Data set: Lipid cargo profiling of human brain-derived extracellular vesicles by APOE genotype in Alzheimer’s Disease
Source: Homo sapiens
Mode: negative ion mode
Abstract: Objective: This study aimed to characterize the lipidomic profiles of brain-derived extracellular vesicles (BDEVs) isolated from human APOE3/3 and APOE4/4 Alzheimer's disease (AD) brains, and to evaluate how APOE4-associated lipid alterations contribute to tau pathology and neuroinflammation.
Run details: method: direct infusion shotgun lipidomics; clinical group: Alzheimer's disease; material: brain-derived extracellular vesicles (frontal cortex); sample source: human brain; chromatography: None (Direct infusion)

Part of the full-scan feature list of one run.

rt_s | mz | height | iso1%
203 | 834.489 | 6.1e4 | -
203 | 965.526 | 5.9e4 | -
203 | 677.492 | 5.6e4 | -
203 | 752.535 | 5.4e4 | -
203 | 919.839 | 7.5e4 | -
203 | 838.525 | 7.2e4 | -
203 | 781.538 | 7.0e4 | -
203 | 580.363 | 6.7e4 | -
203 | 561.109 | 5.9e4 | -
204 | 648.353 | 5.6e4 | -
204 | 594.342 | 6.2e4 | -
204 | 632.548 | 6.0e4 | -
204 | 888.852 | 4.8e4 | -
205 | 776.524 | 7.8e4 | -
205 | 655.564 | 6.9e4 | -
205 | 934.666 | 6.5e4 | -
207 | 758.491 | 7.8e4 | -
207 | 806.499 | 6.5e4 | -
208 | 947.515 | 6.8e4 | -
208 | 789.530 | 6.6e4 | -
208 | 661.548 | 6.5e4 | -
208 | 724.530 | 6.3e4 | -
208 | 842.531 | 6.3e4 | -
208 | 902.607 | 6.2e4 | -
208 | 654.364 | 6.1e4 | -
208 | 628.525 | 6.0e4 | -
208 | 550.962 | 5.8e4 | -
208 | 869.612 | 5.3e4 | -
208 | 829.518 | 5.1e4 | -
208 | 869.538 | 5.0e4 | -
208 | 726.947 | 7.8e4 | -
208 | 870.553 | 7.7e4 | -
208 | 855.506 | 6.7e4 | -
208 | 710.472 | 6.4e4 | -
208 | 902.841 | 6.3e4 | -
208 | 812.508 | 6.2e4 | -
208 | 859.664 | 5.7e4 | -
208 | 773.554 | 5.2e4 | -
209 | 827.494 | 5.6e4 | -
209 | 820.951 | 5.2e4 | -
210 | 659.948 | 7.4e4 | -
211 | 831.539 | 7.3e4 | -
211 | 846.660 | 6.3e4 | -
211 | 984.828 | 4.8e4 | -
212 | 886.943 | 7.3e4 | -
212 | 701.494 | 6.7e4 | -
212 | 976.932 | 5.7e4 | -
212 | 776.438 | 5.5e4 | -
213 | 562.589 | 4.2e4 | -
214 | 812.583 | 7.4e4 | -
214 | 950.535 | 7.3e4 | -
214 | 899.512 | 6.4e4 | -
214 | 965.561 | 5.6e4 | -
214 | 914.505 | 6.2e4 | -
214 | 819.553 | 5.2e4 | -
215 | 790.504 | 8.2e4 | -
215 | 793.504 | 5.9e4 | -
215 | 700.502 | 5.4e4 | -
215 | 807.575 | 5.3e4 | -
215 | 861.663 | 5.6e4 | -
215 | 934.666 | 5.2e4 | -
216 | 658.527 | 7.7e4 | -
216 | 695.415 | 5.2e4 | -
216 | 806.502 | 5.0e4 | -
216 | 772.515 | 4.8e4 | -
217 | 900.528 | 5.8e4 | -
217 | 628.525 | 5.1e4 | -
218 | 634.337 | 6.4e4 | -
218 | 560.592 | 6.4e4 | -
218 | 584.300 | 5.8e4 | -
218 | 869.539 | 5.1e4 | -
218 | 602.177 | 5.0e4 | -
219 | 899.532 | 5.8e4 | -
219 | 761.998 | 6.1e4 | -
219 | 822.634 | 5.6e4 | -
220 | 570.466 | 8.5e4 | -
220 | 728.514 | 6.7e4 | -
220 | 838.525 | 6.5e4 | -
220 | 627.561 | 6.4e4 | -
220 | 934.664 | 5.8e4 | -
220 | 654.364 | 5.2e4 | -
220 | 630.552 | 8.4e4 | -
220 | 790.504 | 8.0e4 | -
220 | 871.536 | 7.9e4 | -
220 | 756.519 | 7.9e4 | -
220 | 781.538 | 7.7e4 | -
220 | 650.369 | 7.2e4 | -
220 | 842.935 | 7.0e4 | -
220 | 900.626 | 6.9e4 | -
220 | 897.571 | 6.7e4 | -
220 | 718.534 | 6.6e4 | -
220 | 594.342 | 6.5e4 | -
220 | 942.929 | 6.4e4 | -
220 | 869.612 | 6.2e4 | -
220 | 677.493 | 6.1e4 | -
220 | 899.512 | 6.0e4 | -
220 | 653.493 | 5.9e4 | -
220 | 902.842 | 4.7e4 | -
221 | 798.565 | 8.4e4 | -
221 | 860.541 | 7.2e4 | -
221 | 882.529 | 8.2e4 | -
221 | 798.486 | 7.9e4 | -
221 | 725.940 | 6.9e4 | -
221 | 850.642 | 6.7e4 | -
223 | 812.509 | 6.0e4 | -
224 | 699.479 | 7.9e4 | -
224 | 872.676 | 7.2e4 | -
225 | 593.373 | 6.8e4 | -
226 | 863.640 | 7.8e4 | -
226 | 900.529 | 7.5e4 | -
226 | 780.570 | 6.4e4 | -
226 | 912.525 | 6.2e4 | -
226 | 920.946 | 5.5e4 | -
226 | 678.364 | 5.4e4 | -
226 | 902.841 | 5.3e4 | -
226 | 622.373 | 5.6e4 | -
227 | 607.363 | 7.3e4 | -
227 | 942.929 | 5.8e4 | -
228 | 709.442 | 6.3e4 | -
229 | 876.938 | 8.5e4 | -
229 | 869.539 | 8.3e4 | -
229 | 658.527 | 7.0e4 | -
229 | 806.501 | 6.9e4 | -
229 | 760.488 | 6.7e4 | -
229 | 971.945 | 8.2e4 | -
229 | 630.552 | 7.4e4 | -
229 | 875.660 | 7.3e4 | -
229 | 812.581 | 7.1e4 | -
229 | 761.998 | 6.9e4 | -
229 | 831.539 | 6.9e4 | -
229 | 761.554 | 6.4e4 | -
229 | 897.570 | 6.3e4 | -
229 | 834.950 | 5.1e4 | -
230 | 984.828 | 8.2e4 | -
230 | 740.539 | 7.7e4 | -
230 | 854.502 | 7.2e4 | -
230 | 869.612 | 6.7e4 | -
231 | 894.626 | 8.6e4 | -
231 | 769.572 | 8.5e4 | -
231 | 769.519 | 8.5e4 | -
231 | 754.517 | 8.4e4 | -
231 | 695.415 | 8.3e4 | -
231 | 775.936 | 8.1e4 | -
231 | 728.514 | 8.0e4 | -
231 | 780.592 | 8.0e4 | -
231 | 822.635 | 7.8e4 | -
231 | 899.531 | 7.1e4 | -
231 | 934.664 | 7.0e4 | -
231 | 850.644 | 6.8e4 | -
231 | 781.538 | 6.4e4 | -
232 | 729.565 | 6.1e4 | -
232 | 678.364 | 6.1e4 | -
232 | 628.526 | 5.3e4 | -
234 | 653.493 | 6.1e4 | -
235 | 700.486 | 5.6e4 | -
235 | 819.553 | 5.1e4 | -
235 | 664.348 | 5.1e4 | -
236 | 863.640 | 7.1e4 | -
236 | 710.472 | 6.6e4 | -
236 | 899.512 | 6.3e4 | -
236 | 655.564 | 7.3e4 | -
236 | 758.490 | 5.9e4 | -
236 | 584.301 | 5.7e4 | -
